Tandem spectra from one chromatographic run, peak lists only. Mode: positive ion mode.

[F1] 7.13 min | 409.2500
121.160	111
145.129	105
147.126	65
161.157	284
171.153	113
175.129	181
185.155	561
186.130	106
203.120	270
227.204	350
229.175	82
245.155	133
255.191	122
273.161	999
274.190	158
291.111	806
292.144	83
309.090	96

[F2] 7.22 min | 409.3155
143.119	166
145.070	127
147.081	105
161.114	212
171.171	114
175.124	122
185.106	519
186.171	102
203.101	147
227.149	275
255.166	128
273.138	999
274.123	114
283.104	101
290.767	101
291.081	744
292.083	139
309.129	133

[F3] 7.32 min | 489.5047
251.043	213
327.107	52
343.166	47
345.126	999
346.093	176

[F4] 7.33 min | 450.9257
245.162	86
261.171	999
262.188	162
263.199	421
271.142	166
287.142	122
289.116	203
305.119	229
307.186	160
387.236	541
388.255	106
389.178	125
405.250	181
406.270	81
415.160	396
416.170	139
431.233	145
433.128	423

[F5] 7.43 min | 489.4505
251.054	218
252.047	37
343.145	125
344.128	63
345.125	999
346.144	178
347.138	78
429.150	55
445.163	43

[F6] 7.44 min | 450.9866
259.188	113
261.140	189
269.128	240
287.145	347
289.119	163
303.148	126
305.132	290
307.173	475
308.200	113
331.170	411
361.145	162
387.218	575
389.144	102
405.232	569
415.124	108
431.164	999
432.137	284
433.185	489

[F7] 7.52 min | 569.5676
353.190	159
354.170	33
509.273	999
510.265	378
511.275	47

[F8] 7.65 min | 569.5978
303.098	35
353.173	140
381.169	110
417.161	43
449.182	58
450.140	212
451.186	50
452.172	42
507.069	44
508.257	56
509.238	999
510.227	306
511.192	75
525.119	71
551.274	42

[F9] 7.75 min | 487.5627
305.116	42
327.122	47
343.133	999
344.132	187
345.125	312
427.169	78
443.173	117

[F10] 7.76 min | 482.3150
257.193	79
258.106	45
259.135	65
301.049	124
303.119	896
304.084	164
305.154	57
321.110	999
322.161	260
345.085	50
363.048	92
437.164	46
446.463	78
447.145	327
448.190	112
463.148	91
464.146	69
464.923	89

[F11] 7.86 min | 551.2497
161.107	65
293.157	41
309.185	54
325.139	34
351.139	85
369.201	80
371.249	33
379.206	50
387.167	80
388.193	37
397.172	218
398.176	88
415.159	999
416.179	182
433.167	691
434.176	155
451.170	182
533.114	36

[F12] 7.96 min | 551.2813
289.120	67
309.219	36
351.142	92
355.186	58
369.144	76
379.150	58
387.191	152
388.202	55
397.141	208
398.167	52
407.118	48
415.169	999
416.185	185
432.122	34
433.142	652
434.159	168
451.167	210
452.186	37

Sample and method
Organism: Fungi
Mass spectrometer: amaZon X
Preparation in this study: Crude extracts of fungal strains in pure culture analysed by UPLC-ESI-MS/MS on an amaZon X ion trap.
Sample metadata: material: crude extract of pure fungal culture; method: UPLC-ESI-MS/MS, amaZon X; setting: root endosphere isolate
Study: Metabolomics-based chemotaxonomy of root endophytic fungi - UPLC-ESI-MS/MS dataset
